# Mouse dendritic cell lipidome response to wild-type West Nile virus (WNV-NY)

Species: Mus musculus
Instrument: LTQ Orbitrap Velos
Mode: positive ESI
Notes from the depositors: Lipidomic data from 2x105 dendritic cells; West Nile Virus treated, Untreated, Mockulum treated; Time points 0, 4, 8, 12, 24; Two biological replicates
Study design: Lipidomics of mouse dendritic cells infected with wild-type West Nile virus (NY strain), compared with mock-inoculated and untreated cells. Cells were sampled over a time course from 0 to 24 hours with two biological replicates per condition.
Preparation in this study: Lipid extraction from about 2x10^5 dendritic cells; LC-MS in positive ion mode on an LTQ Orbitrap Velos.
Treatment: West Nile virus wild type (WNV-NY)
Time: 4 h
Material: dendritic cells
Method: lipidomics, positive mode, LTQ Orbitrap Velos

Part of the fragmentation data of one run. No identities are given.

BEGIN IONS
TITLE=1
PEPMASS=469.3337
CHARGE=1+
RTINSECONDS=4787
170.9988 8
313.3604 9
329.1745 41
397.2022 12
409.3353 8
413.1110 84
414.0391 13
441.2142 8
451.4141 100
452.4130 64
END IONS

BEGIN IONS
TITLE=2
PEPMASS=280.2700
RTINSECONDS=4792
95.0866 6
109.1024 6
114.0926 5
123.1182 5
128.1084 4
165.1656 5
179.1816 5
245.2292 32
263.2399 54
280.2668 100
END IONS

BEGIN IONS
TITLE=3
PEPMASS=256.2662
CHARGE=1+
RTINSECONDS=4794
116.1361 20
154.1522 20
179.8492 24
196.1397 46
210.2570 12
214.0710 19
228.2508 43
229.1680 14
238.1552 100
239.2707 46
END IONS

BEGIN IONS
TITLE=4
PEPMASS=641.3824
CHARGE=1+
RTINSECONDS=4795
194.9969 100
267.3317 20
283.3210 21
323.6548 18
525.2325 15
584.7866 29
585.4785 36
606.6090 16
623.5216 51
624.4147 95
END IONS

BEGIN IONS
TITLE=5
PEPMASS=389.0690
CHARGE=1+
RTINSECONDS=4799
195.1224 9
243.1717 8
280.2987 10
329.2458 7
331.3100 8
333.2592 16
342.3453 7
347.2294 11
371.0970 100
372.2732 92
END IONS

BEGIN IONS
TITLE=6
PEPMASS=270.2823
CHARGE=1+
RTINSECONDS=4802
158.0813 100
159.0786 4
167.0749 4
172.1708 4
195.9847 4
210.1183 3
228.1328 7
238.1601 4
252.1990 31
253.1702 17
END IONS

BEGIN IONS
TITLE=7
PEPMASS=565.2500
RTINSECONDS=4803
271.2085 24
279.1173 21
281.2981 47
282.2823 94
299.3091 100
309.3295 45
310.3138 98
327.3405 100
509.1900 37
565.2540 38
END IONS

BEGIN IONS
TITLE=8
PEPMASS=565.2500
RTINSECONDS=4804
281.2955 68
282.3235 19
299.2663 23
309.3326 77
310.3038 14
327.3914 22
335.1642 23
453.1815 9
509.2235 100
547.5734 26
END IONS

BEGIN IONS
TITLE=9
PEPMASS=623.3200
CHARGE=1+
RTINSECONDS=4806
272.2776 8
336.2541 13
337.2062 10
417.1735 42
433.2431 9
434.1642 13
510.2699 24
511.2560 40
566.3508 32
567.2860 100
END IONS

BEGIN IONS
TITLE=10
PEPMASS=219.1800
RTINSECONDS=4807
95.0502 11
105.0459 14
141.0019 85
203.1455 2
219.1764 100
END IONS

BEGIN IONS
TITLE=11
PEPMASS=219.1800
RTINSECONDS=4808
107.1073 7
121.1417 11
140.9235 100
142.0823 17
149.1955 21
161.1891 9
173.1225 8
177.0791 15
187.1670 8
201.0760 36
END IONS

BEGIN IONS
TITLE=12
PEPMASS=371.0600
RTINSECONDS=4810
129.0238 4
147.0623 4
194.9835 20
259.1428 10
268.7642 4
294.9438 11
310.9797 9
328.9629 100
353.0728 16
355.0556 50
END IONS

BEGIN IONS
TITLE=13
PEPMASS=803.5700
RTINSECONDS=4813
219.1522 100
220.1274 67
221.2011 13
547.5574 15
709.2190 9
710.1538 17
729.2953 11
768.7732 8
785.5968 36
786.6288 61
END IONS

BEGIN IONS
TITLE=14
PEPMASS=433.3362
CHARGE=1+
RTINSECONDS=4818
98.9854 65
147.1185 8
149.0249 100
208.9559 9
210.9530 9
244.9994 15
261.0504 4
279.1170 4
321.0338 10
377.0961 15
END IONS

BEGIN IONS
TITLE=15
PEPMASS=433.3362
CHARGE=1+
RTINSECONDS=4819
85.0619 28
127.0776 46
141.0929 48
275.0638 88
289.0521 100
293.1539 27
320.9222 51
322.9657 25
377.2390 23
415.3428 25
END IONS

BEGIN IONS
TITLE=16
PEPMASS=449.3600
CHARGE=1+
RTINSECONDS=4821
85.1219 50
141.1559 73
142.1179 74
143.0590 21
289.1302 46
290.1754 92
291.1401 100
308.3028 36
309.2072 38
431.4058 51
END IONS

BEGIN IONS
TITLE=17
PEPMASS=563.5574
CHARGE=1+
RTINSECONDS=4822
237.1625 39
255.1587 20
265.3029 21
282.2802 100
293.2206 49
327.2346 23
507.4918 24
545.6154 23
546.3946 20
547.0567 30
END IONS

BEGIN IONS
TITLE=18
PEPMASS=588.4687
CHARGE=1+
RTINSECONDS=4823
142.1158 100
447.3150 21
514.5831 31
518.5117 30
528.4337 62
550.9574 30
552.5524 87
570.4785 70
571.4611 91
580.4342 22
END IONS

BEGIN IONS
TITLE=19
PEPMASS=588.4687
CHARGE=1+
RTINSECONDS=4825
128.1374 26
142.1150 87
291.9896 23
401.4402 19
465.4632 17
528.4014 27
530.6495 25
532.4374 32
570.4407 100
571.5083 90
END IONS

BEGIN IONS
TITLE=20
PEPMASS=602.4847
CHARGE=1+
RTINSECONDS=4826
156.1271 34
265.3017 15
489.3150 12
497.3323 14
542.6080 17
567.5621 24
574.6523 14
584.6021 46
585.4746 100
594.1984 17
END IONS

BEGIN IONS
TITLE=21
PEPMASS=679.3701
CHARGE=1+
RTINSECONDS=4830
357.3624 9
485.4467 13
535.4983 11
571.6858 15
591.6013 10
605.4118 17
619.7759 13
622.7899 13
661.5905 100
662.6001 52
END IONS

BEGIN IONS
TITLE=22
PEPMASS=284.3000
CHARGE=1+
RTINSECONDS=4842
152.1272 3
157.1926 3
178.1910 4
200.2005 3
224.2189 4
247.2466 4
248.2002 15
249.2463 61
266.2694 38
267.2416 100
END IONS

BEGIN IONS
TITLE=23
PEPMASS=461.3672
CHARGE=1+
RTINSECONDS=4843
85.1135 38
99.1251 43
141.1314 76
149.0033 11
155.0957 58
289.2171 100
303.0312 98
307.2366 48
321.2625 30
443.5085 22
END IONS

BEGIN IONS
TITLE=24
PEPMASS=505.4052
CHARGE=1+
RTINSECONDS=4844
340.3676 6
417.2856 8
445.6682 6
470.4640 7
478.4083 11
487.5089 61
488.3389 100
489.2959 9
496.8452 10
497.4501 7
END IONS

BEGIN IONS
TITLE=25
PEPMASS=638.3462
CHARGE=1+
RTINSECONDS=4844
337.0256 3
338.0302 2
393.0903 8
394.0931 8
470.1247 3
525.1860 7
526.1888 28
581.2471 12
582.2518 100
END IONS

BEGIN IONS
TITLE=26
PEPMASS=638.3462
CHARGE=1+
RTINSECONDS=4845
526.2093 4
581.3751 17
582.3039 100
583.3670 5
621.4337 13
END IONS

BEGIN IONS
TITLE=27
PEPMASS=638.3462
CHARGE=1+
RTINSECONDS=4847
526.2911 3
581.3168 16
582.3057 100
583.2382 5
621.4407 10
END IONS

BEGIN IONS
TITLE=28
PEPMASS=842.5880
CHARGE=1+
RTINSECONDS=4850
267.3148 21
282.1116 16
561.6626 16
645.8502 15
744.9464 16
806.8398 19
808.0985 24
824.0243 49
824.9528 100
825.8040 53
END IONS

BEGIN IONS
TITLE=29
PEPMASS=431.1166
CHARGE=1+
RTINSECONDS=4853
98.9852 100
140.0564 3
208.9557 24
210.9513 10
215.1614 4
253.0925 4
316.9290 17
343.0110 4
361.0266 5
413.0806 32
END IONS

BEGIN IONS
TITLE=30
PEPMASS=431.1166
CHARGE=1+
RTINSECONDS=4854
208.9896 23
210.9564 8
237.1386 48
318.8717 48
320.8980 100
321.8120 10
343.0209 33
375.2606 34
413.2175 56
414.3225 9
END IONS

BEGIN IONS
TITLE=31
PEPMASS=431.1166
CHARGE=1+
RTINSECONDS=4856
208.9332 14
237.0647 23
311.3670 7
318.8672 48
320.8946 100
321.9726 7
343.0677 16
375.2032 16
413.0819 38
414.1008 7
END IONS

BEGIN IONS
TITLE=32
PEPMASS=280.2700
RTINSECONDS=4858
95.0866 6
109.1024 7
123.1182 5
128.1083 4
149.1341 4
165.1655 5
179.1814 4
245.2291 33
263.2397 57
280.2666 100
END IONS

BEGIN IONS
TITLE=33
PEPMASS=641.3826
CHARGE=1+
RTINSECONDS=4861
194.9988 100
267.2492 20
488.4683 13
581.5828 14
584.7131 15
585.3740 17
605.6403 17
613.9158 15
623.5234 42
624.4095 57
END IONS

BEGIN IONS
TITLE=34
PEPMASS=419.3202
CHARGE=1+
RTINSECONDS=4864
127.0953 82
141.1290 17
149.0264 32
261.1403 41
275.0568 100
289.2289 23
293.2272 45
359.3092 14
363.0463 14
401.3743 69
END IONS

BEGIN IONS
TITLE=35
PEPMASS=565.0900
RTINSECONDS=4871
215.1456 14
271.2088 18
281.2980 49
282.2823 100
299.3089 91
309.3297 41
310.3136 100
327.3403 86
335.1810 13
509.1908 27
END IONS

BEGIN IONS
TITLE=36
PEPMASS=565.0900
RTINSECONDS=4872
281.3103 83
282.3168 16
299.3046 31
309.3510 95
310.3388 19
327.3185 23
335.2777 14
371.1189 18
509.2400 100
547.6367 33
END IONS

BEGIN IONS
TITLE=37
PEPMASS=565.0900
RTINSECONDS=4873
281.2638 95
282.1918 27
299.2917 30
309.3178 97
310.2633 17
327.3070 34
335.1438 20
370.9762 12
509.1594 100
547.5547 28
END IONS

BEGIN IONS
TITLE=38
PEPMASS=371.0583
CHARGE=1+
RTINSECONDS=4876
129.0209 4
147.1113 3
195.0076 21
241.1822 3
259.1805 10
294.9787 11
310.9918 7
329.0027 100
353.0638 21
355.0946 32
END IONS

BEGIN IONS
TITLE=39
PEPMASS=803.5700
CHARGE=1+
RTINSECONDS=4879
219.1091 70
220.1430 100
221.1481 22
473.4345 9
618.0507 9
685.6599 26
730.4581 28
784.9944 40
786.3069 88
787.0861 10
END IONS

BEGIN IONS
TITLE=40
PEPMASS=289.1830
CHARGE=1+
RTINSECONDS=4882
106.0878 10
116.9094 14
121.0303 8
125.0016 10
172.9734 100
173.9752 13
174.9162 85
175.9314 9
224.9686 10
229.0360 18
END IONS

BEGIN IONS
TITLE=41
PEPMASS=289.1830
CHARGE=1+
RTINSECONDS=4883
107.0871 12
219.1592 14
226.9914 13
229.0285 46
230.0844 40
247.1202 12
253.2778 19
261.2628 20
271.1575 100
272.2525 21
END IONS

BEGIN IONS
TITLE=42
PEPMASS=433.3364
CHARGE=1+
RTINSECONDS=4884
98.9853 57
147.1182 6
149.0249 100
208.9565 8
210.9518 9
215.1460 5
244.9997 15
284.9348 4
321.0291 4
377.0959 14
END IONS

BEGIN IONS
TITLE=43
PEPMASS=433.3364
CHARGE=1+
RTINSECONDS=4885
85.0877 34
127.0466 40
141.1163 65
149.0122 19
275.0945 72
289.1346 100
293.2200 24
320.9766 41
322.9269 27
377.1618 21
END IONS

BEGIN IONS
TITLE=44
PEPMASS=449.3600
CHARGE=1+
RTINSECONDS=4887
85.1032 29
86.0763 15
99.1157 19
141.0761 83
143.1335 13
289.3056 24
290.1725 76
291.2082 100
308.3167 23
309.2167 29
END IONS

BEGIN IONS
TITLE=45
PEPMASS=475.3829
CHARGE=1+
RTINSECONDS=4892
169.1384 25
289.2205 29
307.2388 44
317.2836 35
321.2065 24
335.2939 41
419.4404 37
457.2801 82
458.3151 33
475.3890 100
END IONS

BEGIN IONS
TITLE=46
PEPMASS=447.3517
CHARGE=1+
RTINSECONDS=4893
85.1133 24
99.1214 22
141.1140 84
148.9881 7
167.1536 2
289.1547 100
307.1513 43
END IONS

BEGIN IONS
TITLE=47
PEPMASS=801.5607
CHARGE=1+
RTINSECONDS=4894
131.1168 5
184.0753 38
219.1765 100
361.8606 6
451.7379 6
465.8111 6
474.0554 6
489.8529 5
497.2955 6
513.5180 6
END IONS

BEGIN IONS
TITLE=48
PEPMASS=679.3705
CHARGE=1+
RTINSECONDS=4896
435.2393 18
467.4228 22
485.3313 20
574.4571 16
575.5274 15
623.7278 37
643.7346 22
661.7149 99
662.4595 100
670.4933 21
END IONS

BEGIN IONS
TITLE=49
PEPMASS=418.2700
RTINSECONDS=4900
165.0110 15
181.8802 34
230.1203 14
251.1298 36
308.3238 13
359.1533 20
362.0839 42
388.2607 15
400.2935 100
401.2542 64
END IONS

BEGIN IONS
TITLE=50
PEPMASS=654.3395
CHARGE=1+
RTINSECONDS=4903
598.4241 4
619.6074 2
624.4429 3
635.5735 5
636.7803 16
637.3921 100
END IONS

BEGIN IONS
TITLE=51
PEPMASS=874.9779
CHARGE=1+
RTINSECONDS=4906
575.5846 23
577.5264 8
589.5300 4
601.5919 11
603.5298 8
817.4537 3
825.6179 5
857.9031 100
858.6364 6
874.9691 11
END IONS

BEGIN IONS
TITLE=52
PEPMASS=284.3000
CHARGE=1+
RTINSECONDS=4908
124.0037 4
150.1593 4
151.1668 4
158.1643 9
247.2735 6
248.2450 37
249.2581 52
256.2089 11
266.1869 70
267.2223 100
END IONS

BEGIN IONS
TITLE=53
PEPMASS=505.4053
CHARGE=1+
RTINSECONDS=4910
108.0825 6
217.2615 5
235.1443 7
253.1285 6
433.3828 5
445.1314 5
461.5171 10
478.2431 6
487.5630 40
488.3159 100
END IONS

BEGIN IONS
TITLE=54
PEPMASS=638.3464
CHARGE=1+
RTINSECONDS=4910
337.0265 4
393.0906 7
394.0933 8
470.1230 2
525.1857 7
526.1884 26
581.2484 13
582.2518 100
END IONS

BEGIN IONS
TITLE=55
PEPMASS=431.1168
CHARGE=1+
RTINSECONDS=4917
98.9853 100
174.1490 2
195.0387 4
208.9555 23
210.9522 10
316.9287 11
320.9235 2
361.0294 4
375.1774 3
413.0815 19
END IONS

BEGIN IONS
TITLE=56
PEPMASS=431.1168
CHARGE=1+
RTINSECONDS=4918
208.9586 9
210.9865 9
237.1036 51
318.9029 45
320.8314 100
342.9478 13
371.2056 10
375.1594 28
413.0939 62
414.1239 22
END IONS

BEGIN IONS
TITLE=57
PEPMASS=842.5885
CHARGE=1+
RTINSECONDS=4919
184.0751 23
458.4960 19
584.2124 35
680.7010 42
688.8826 20
784.8992 43
787.3169 24
823.9856 100
824.9818 86
826.2870 50
END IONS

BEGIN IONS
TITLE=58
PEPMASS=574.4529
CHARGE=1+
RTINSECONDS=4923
128.0837 33
293.2226 23
346.2029 16
434.1985 20
447.4137 27
514.5272 15
530.3672 17
538.5637 15
556.6062 100
557.6251 47
END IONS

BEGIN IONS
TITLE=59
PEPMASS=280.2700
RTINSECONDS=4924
95.0866 6
109.1024 6
114.0926 4
123.1182 5
128.1084 4
149.1340 4
165.1655 6
245.2292 34
263.2398 56
280.2667 100
END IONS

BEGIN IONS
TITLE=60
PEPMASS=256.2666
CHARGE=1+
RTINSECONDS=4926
102.1219 25
180.0296 42
196.1422 39
214.1429 25
220.2181 29
224.1194 20
228.2829 30
238.2270 100
239.1607 50
256.2628 52
END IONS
